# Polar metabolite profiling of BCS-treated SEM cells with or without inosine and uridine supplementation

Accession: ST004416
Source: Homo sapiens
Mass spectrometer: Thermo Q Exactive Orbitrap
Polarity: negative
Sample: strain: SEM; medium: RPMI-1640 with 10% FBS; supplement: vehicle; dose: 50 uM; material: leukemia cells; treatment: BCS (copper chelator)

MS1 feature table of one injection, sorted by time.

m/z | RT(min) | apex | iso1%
245.972 | 15.41 | 1.6e5 | -
245.954 | 15.41 | 7.8e4 | -
138.003 | 15.41 | 6.7e4 | -
184.992 | 15.41 | 4.1e4 | -
487.200 | 15.41 | 2.4e4 | -
363.038 | 15.41 | 2.2e4 | -
485.134 | 15.41 | 2.1e4 | -
85.004 | 15.41 | 2.0e4 | -
389.047 | 15.41 | 2.0e4 | -
276.017 | 15.41 | 1.8e4 | -
96.960 | 15.43 | 5.9e5 | -
138.021 | 15.43 | 5.0e5 | -
89.024 | 15.43 | 4.2e5 | -
444.948 | 15.43 | 3.7e5 | 18
277.943 | 15.43 | 2.0e5 | -
492.863 | 15.43 | 4.0e4 | -
201.982 | 15.43 | 3.4e4 | -
175.088 | 15.43 | 2.6e4 | -
365.009 | 15.43 | 2.4e4 | -
185.119 | 15.43 | 2.4e4 | -
185.010 | 15.43 | 2.3e4 | -
193.025 | 15.43 | 2.3e4 | -
80.965 | 15.45 | 6.0e5 | -
112.990 | 15.45 | 2.1e5 | -
444.965 | 15.45 | 7.8e4 | -
259.046 | 15.45 | 2.6e4 | -
175.036 | 15.45 | 2.3e4 | -
365.975 | 15.45 | 2.2e4 | -
127.005 | 15.47 | 4.4e5 | -
328.031 | 15.47 | 2.6e4 | -
398.967 | 15.47 | 2.6e4 | -
182.995 | 15.47 | 2.2e4 | -
130.016 | 15.47 | 2.0e4 | -
145.016 | 15.49 | 4.3e5 | -
790.941 | 15.49 | 8.8e4 | 43
359.026 | 15.49 | 5.6e4 | -
125.902 | 15.49 | 2.8e4 | -
391.982 | 15.49 | 2.4e4 | -
112.939 | 15.49 | 2.2e4 | -
165.032 | 15.49 | 1.8e4 | -
128.037 | 15.51 | 7.4e5 | -
197.997 | 15.51 | 3.1e4 | -
261.025 | 15.51 | 1.9e4 | -
99.009 | 15.54 | 4.2e5 | -
167.000 | 15.54 | 2.7e4 | -
206.031 | 15.54 | 2.7e4 | -
310.878 | 15.54 | 2.0e4 | -
513.164 | 15.54 | 1.8e4 | -
143.036 | 15.56 | 2.8e4 | -
238.892 | 15.56 | 2.6e4 | -
297.917 | 15.56 | 2.6e4 | -
221.083 | 15.56 | 1.8e4 | -
184.962 | 15.58 | 3.7e4 | -
501.216 | 15.58 | 2.8e4 | -
151.053 | 15.58 | 2.4e4 | -
298.157 | 15.58 | 1.8e4 | -
779.962 | 15.60 | 1.1e5 | -
586.993 | 15.60 | 3.7e4 | -
781.960 | 15.60 | 3.1e4 | -
398.956 | 15.60 | 2.6e4 | -
206.047 | 15.60 | 2.5e4 | -
494.861 | 15.60 | 2.5e4 | -
199.098 | 15.60 | 2.3e4 | -
176.934 | 15.60 | 2.3e4 | -
482.961 | 15.60 | 2.1e4 | -
204.031 | 15.60 | 2.1e4 | -
130.052 | 15.60 | 2.0e4 | -
139.009 | 15.60 | 1.9e4 | -
240.871 | 15.60 | 1.8e4 | -
127.005 | 15.62 | 4.1e5 | -
112.990 | 15.62 | 2.1e5 | -
428.933 | 15.62 | 3.9e4 | -
269.212 | 15.62 | 2.3e4 | -
121.001 | 15.62 | 2.0e4 | -
414.845 | 15.62 | 2.0e4 | -
389.475 | 15.64 | 1.3e5 | 24
570.998 | 15.64 | 1.3e5 | -
173.083 | 15.64 | 2.6e4 | -
244.994 | 15.64 | 2.5e4 | -
175.087 | 15.64 | 2.1e4 | -
130.089 | 15.64 | 2.1e4 | -
135.021 | 15.64 | 2.0e4 | -
234.922 | 15.64 | 1.8e4 | -
780.965 | 15.66 | 4.3e4 | -
197.997 | 15.66 | 2.8e4 | -
260.929 | 15.66 | 2.0e4 | -
273.025 | 15.66 | 1.8e4 | -
124.005 | 15.68 | 2.5e4 | -
224.057 | 15.68 | 2.2e4 | -
261.062 | 15.68 | 2.1e4 | -
341.109 | 15.68 | 1.9e4 | -
389.976 | 15.70 | 4.8e4 | -
126.987 | 15.70 | 2.0e4 | -
287.005 | 15.72 | 2.0e4 | -
201.005 | 15.72 | 2.0e4 | -
233.925 | 15.74 | 2.6e4 | -
132.032 | 15.74 | 2.2e4 | -
309.985 | 15.74 | 2.2e4 | -
417.031 | 15.74 | 2.2e4 | -
164.985 | 15.74 | 1.9e4 | -
128.037 | 15.76 | 7.3e5 | -
127.005 | 15.76 | 4.3e5 | -
145.016 | 15.76 | 4.2e5 | -
363.977 | 15.76 | 2.0e5 | 11
334.998 | 15.76 | 2.2e4 | -
157.027 | 15.76 | 2.0e4 | -
337.898 | 15.76 | 1.8e4 | -
337.041 | 15.78 | 2.7e4 | -
277.057 | 15.78 | 2.4e4 | -
284.974 | 15.78 | 2.1e4 | -
279.939 | 15.78 | 2.1e4 | -
174.948 | 15.78 | 1.9e4 | -
150.003 | 15.78 | 1.8e4 | -
405.031 | 15.80 | 1.1e5 | -
354.878 | 15.80 | 2.6e4 | -
143.036 | 15.82 | 2.6e4 | -
80.965 | 15.84 | 5.5e5 | -
287.953 | 15.84 | 2.4e4 | -
130.052 | 15.84 | 2.1e4 | -
394.760 | 15.84 | 1.9e4 | -
128.037 | 15.86 | 6.8e5 | -
145.016 | 15.86 | 4.3e5 | -
127.005 | 15.86 | 4.1e5 | -
178.935 | 15.86 | 2.0e4 | -
170.998 | 15.88 | 3.0e4 | -
103.041 | 15.88 | 2.1e4 | -
138.972 | 15.88 | 2.0e4 | -
151.053 | 15.88 | 1.9e4 | -
74.994 | 15.90 | 4.2e4 | -
327.180 | 15.90 | 2.1e4 | -
126.987 | 15.90 | 2.0e4 | -
250.145 | 15.90 | 1.9e4 | -
224.916 | 15.90 | 1.9e4 | -
220.937 | 15.94 | 5.4e4 | -
269.131 | 15.94 | 2.1e4 | -
276.017 | 15.94 | 1.9e4 | -
240.871 | 15.94 | 1.8e4 | -
382.991 | 15.96 | 5.2e4 | -
134.962 | 15.96 | 3.0e4 | -
124.989 | 15.98 | 3.0e4 | -
153.993 | 15.98 | 2.2e4 | -
175.018 | 16.00 | 4.9e4 | -
94.977 | 16.00 | 2.4e4 | -
124.005 | 16.00 | 2.2e4 | -
127.005 | 16.02 | 4.0e5 | -
381.988 | 16.02 | 3.0e5 | -
395.000 | 16.02 | 3.5e4 | -
210.035 | 16.02 | 2.4e4 | -
450.949 | 16.02 | 2.3e4 | -
221.083 | 16.02 | 2.3e4 | -
494.861 | 16.02 | 2.1e4 | -
179.036 | 16.02 | 2.1e4 | -
482.961 | 16.02 | 2.0e4 | -
128.037 | 16.04 | 7.1e5 | -
197.997 | 16.04 | 2.9e4 | -
185.970 | 16.04 | 2.8e4 | -
199.026 | 16.06 | 3.3e4 | -
287.953 | 16.06 | 2.3e4 | -
167.000 | 16.06 | 2.1e4 | -
201.041 | 16.06 | 1.8e4 | -
126.906 | 16.06 | 1.8e4 | -
145.016 | 16.08 | 4.4e5 | -
278.999 | 16.10 | 3.1e4 | -
284.974 | 16.10 | 2.0e4 | -
533.059 | 16.12 | 6.4e4 | -
274.880 | 16.12 | 2.7e4 | -
289.029 | 16.12 | 2.3e4 | -
112.990 | 16.14 | 2.0e5 | -
127.042 | 16.14 | 2.3e4 | -
260.918 | 16.14 | 2.2e4 | -
189.042 | 16.14 | 2.1e4 | -
137.045 | 16.14 | 2.1e4 | -
123.058 | 16.14 | 1.9e4 | -
178.935 | 16.14 | 1.8e4 | -
138.021 | 16.16 | 4.5e5 | -
174.964 | 16.16 | 3.0e4 | -
151.052 | 16.16 | 2.1e4 | -
243.180 | 16.16 | 1.9e4 | -
94.978 | 16.18 | 2.5e4 | -
77.970 | 16.18 | 2.3e4 | -
394.931 | 16.18 | 2.2e4 | -
459.042 | 16.18 | 2.1e4 | -
334.896 | 16.18 | 1.9e4 | -
89.024 | 16.20 | 4.3e5 | 3
330.980 | 16.20 | 2.9e4 | -
258.008 | 16.20 | 2.2e4 | -
376.861 | 16.20 | 2.0e4 | -
239.020 | 16.20 | 1.9e4 | -
145.016 | 16.22 | 4.3e5 | -
127.005 | 16.22 | 3.8e5 | -
236.912 | 16.22 | 4.6e4 | -
279.939 | 16.22 | 2.1e4 | -
341.109 | 16.22 | 2.0e4 | -
458.909 | 16.22 | 2.0e4 | -
442.963 | 16.24 | 4.8e4 | -
199.098 | 16.24 | 1.9e4 | -
395.172 | 16.27 | 2.1e4 | -
131.073 | 16.27 | 1.8e4 | -
261.966 | 16.29 | 1.0e5 | -
499.149 | 16.29 | 2.5e4 | -
269.131 | 16.29 | 1.9e4 | -
103.041 | 16.29 | 1.8e4 | -
132.869 | 16.31 | 1.4e5 | -
414.845 | 16.31 | 2.2e4 | -
130.052 | 16.31 | 2.2e4 | -
174.014 | 16.31 | 2.1e4 | -
207.031 | 16.31 | 2.0e4 | -
177.093 | 16.31 | 1.9e4 | -
369.988 | 16.33 | 8.8e4 | -
485.134 | 16.33 | 3.3e4 | -
468.959 | 16.33 | 3.0e4 | -
100.004 | 16.33 | 2.4e4 | -
130.089 | 16.33 | 2.2e4 | -
501.216 | 16.33 | 2.0e4 | -
360.971 | 16.33 | 2.0e4 | -
484.880 | 16.33 | 1.9e4 | -
219.042 | 16.33 | 1.9e4 | -
128.037 | 16.35 | 7.4e5 | -
175.019 | 16.35 | 5.6e4 | -
196.904 | 16.35 | 3.6e4 | -
550.919 | 16.35 | 3.4e4 | -
238.892 | 16.35 | 2.7e4 | -
196.980 | 16.35 | 2.5e4 | -
337.041 | 16.35 | 2.3e4 | -
394.754 | 16.35 | 2.3e4 | -
145.016 | 16.37 | 4.6e5 | -
328.925 | 16.37 | 1.2e5 | -
407.902 | 16.37 | 3.2e4 | -
174.938 | 16.37 | 2.5e4 | -
334.003 | 16.37 | 2.4e4 | -
193.025 | 16.37 | 2.3e4 | -
527.957 | 16.37 | 2.1e4 | -
211.984 | 16.37 | 2.0e4 | -
233.031 | 16.37 | 1.8e4 | -
178.052 | 16.39 | 2.0e4 | -
297.917 | 16.39 | 2.0e4 | -
127.042 | 16.39 | 1.9e4 | -
283.962 | 16.41 | 5.0e4 | -
408.899 | 16.41 | 2.3e4 | -
351.057 | 16.41 | 2.3e4 | -
138.021 | 16.43 | 4.4e5 | -
207.013 | 16.43 | 3.9e4 | -
314.006 | 16.43 | 3.0e4 | -
430.864 | 16.43 | 2.9e4 | -
173.083 | 16.43 | 2.8e4 | -
332.897 | 16.43 | 2.4e4 | -
406.903 | 16.45 | 1.2e5 | -
135.946 | 16.45 | 4.6e4 | -
261.061 | 16.45 | 2.4e4 | -
127.078 | 16.45 | 2.3e4 | -
222.983 | 16.45 | 2.2e4 | -
134.917 | 16.45 | 2.2e4 | -
211.146 | 16.45 | 1.9e4 | -
131.073 | 16.45 | 1.9e4 | -
139.010 | 16.45 | 1.8e4 | -
123.058 | 16.45 | 1.8e4 | -
158.977 | 16.47 | 9.6e4 | -
425.971 | 16.47 | 7.4e4 | -
274.881 | 16.47 | 2.2e4 | -
136.941 | 16.47 | 2.0e4 | -
401.960 | 16.49 | 3.0e5 | 17
399.021 | 16.49 | 3.6e4 | -
80.965 | 16.51 | 4.7e5 | -
392.864 | 16.53 | 3.1e4 | -
85.004 | 16.53 | 2.2e4 | -
197.098 | 16.53 | 2.2e4 | -
94.956 | 16.53 | 2.0e4 | -
167.059 | 16.53 | 1.9e4 | -
252.994 | 16.53 | 1.9e4 | -
155.011 | 16.53 | 1.9e4 | -
177.093 | 16.53 | 1.8e4 | -
194.941 | 16.55 | 5.2e4 | -
260.873 | 16.55 | 3.8e4 | -
312.894 | 16.55 | 2.8e4 | -
288.975 | 16.55 | 1.8e4 | -
112.989 | 16.59 | 1.7e5 | -
224.057 | 16.59 | 2.1e4 | -
335.902 | 16.59 | 1.8e4 | -
175.018 | 16.61 | 4.5e4 | -
357.010 | 16.61 | 2.6e4 | -
468.959 | 16.63 | 2.1e4 | -
458.909 | 16.63 | 1.8e4 | -
80.965 | 16.65 | 5.6e5 | -
76.970 | 16.65 | 3.2e5 | -
132.869 | 16.65 | 1.5e5 | -
242.961 | 16.65 | 2.1e4 | -
83.025 | 16.65 | 2.0e4 | -
199.135 | 16.65 | 1.9e4 | -
289.029 | 16.65 | 1.9e4 | -
199.098 | 16.65 | 1.8e4 | -
310.902 | 16.67 | 4.3e4 | -
142.982 | 16.67 | 2.1e4 | -
395.172 | 16.67 | 1.8e4 | -
89.024 | 16.69 | 3.9e5 | -
127.005 | 16.69 | 3.7e5 | -
112.990 | 16.69 | 1.8e5 | -
414.845 | 16.69 | 2.6e4 | -
341.109 | 16.69 | 2.3e4 | -
176.934 | 16.69 | 1.9e4 | -
145.016 | 16.71 | 4.8e5 | -
208.935 | 16.71 | 1.3e5 | -
329.925 | 16.71 | 2.5e4 | -
224.057 | 16.71 | 1.9e4 | -
261.062 | 16.71 | 1.8e4 | -
135.031 | 16.73 | 1.4e6 | -
99.009 | 16.73 | 4.3e5 | -
210.932 | 16.73 | 6.2e4 | -
124.005 | 16.73 | 2.2e4 | -
182.932 | 16.73 | 2.0e4 | -
136.864 | 16.75 | 4.8e4 | -
132.032 | 16.75 | 1.9e4 | -
193.025 | 16.75 | 1.9e4 | -
131.073 | 16.75 | 1.8e4 | -
292.891 | 16.77 | 4.5e4 | -
380.048 | 16.77 | 1.9e4 | -
138.021 | 16.79 | 4.4e5 | -
228.994 | 16.79 | 1.2e5 | -
134.866 | 16.79 | 8.9e4 | -
250.948 | 16.79 | 8.7e4 | -
286.912 | 16.79 | 6.0e4 | -
228.000 | 16.79 | 2.8e4 | -
235.954 | 16.79 | 2.8e4 | -
313.931 | 16.79 | 2.7e4 | -
183.001 | 16.79 | 1.9e4 | -
90.028 | 16.79 | 1.9e4 | -
123.058 | 16.79 | 1.8e4 | -
80.965 | 16.81 | 5.3e5 | -
288.909 | 16.81 | 3.5e4 | -
417.031 | 16.81 | 2.5e4 | -
334.998 | 16.81 | 2.2e4 | -
199.098 | 16.81 | 1.9e4 | -
234.922 | 16.83 | 2.7e4 | -
167.000 | 16.83 | 2.0e4 | -
276.932 | 16.83 | 1.9e4 | -
189.041 | 16.88 | 2.3e4 | -
426.022 | 16.88 | 2.0e4 | -
233.031 | 16.88 | 1.8e4 | -
89.024 | 16.90 | 4.1e5 | -
226.997 | 16.90 | 3.4e5 | -
314.886 | 16.94 | 6.1e4 | -
250.145 | 16.94 | 2.1e4 | -
132.032 | 16.94 | 1.8e4 | -
234.933 | 16.96 | 2.3e4 | -
240.881 | 16.98 | 2.2e4 | -
259.921 | 16.98 | 2.0e4 | -
177.093 | 16.98 | 1.9e4 | -
211.019 | 16.98 | 1.9e4 | -
165.032 | 16.98 | 1.8e4 | -
127.005 | 17.00 | 3.3e5 | -
96.970 | 17.00 | 3.1e5 | -
254.016 | 17.00 | 8.2e4 | -
336.869 | 17.00 | 3.6e4 | -
145.016 | 17.02 | 4.2e5 | -
170.997 | 17.04 | 2.3e4 | -
223.997 | 17.04 | 2.0e4 | -
204.031 | 17.04 | 1.9e4 | -
124.005 | 17.04 | 1.8e4 | -
280.873 | 17.04 | 1.8e4 | -
112.990 | 17.06 | 1.8e5 | -
295.885 | 17.06 | 5.0e4 | -
100.986 | 17.10 | 2.3e5 | -
78.959 | 17.10 | 2.0e4 | -
282.911 | 17.12 | 2.2e4 | -
124.004 | 17.12 | 1.8e4 | -
153.993 | 17.12 | 1.8e4 | -
174.014 | 17.14 | 1.9e4 | -
100.986 | 17.16 | 3.3e5 | -
80.965 | 17.18 | 5.4e5 | -
99.009 | 17.18 | 3.8e5 | -
176.943 | 17.18 | 2.4e4 | -
102.056 | 17.18 | 1.7e4 | -
112.990 | 17.20 | 1.8e5 | -
89.024 | 17.26 | 3.7e5 | -
290.945 | 17.26 | 2.2e4 | -
386.837 | 17.26 | 1.8e4 | -
376.861 | 17.29 | 4.5e4 | -
252.994 | 17.29 | 1.9e4 | -
442.835 | 17.33 | 1.8e4 | -
145.016 | 17.37 | 3.3e5 | -
89.024 | 17.39 | 3.5e5 | -
127.005 | 17.39 | 3.1e5 | -
112.990 | 17.43 | 1.8e5 | -
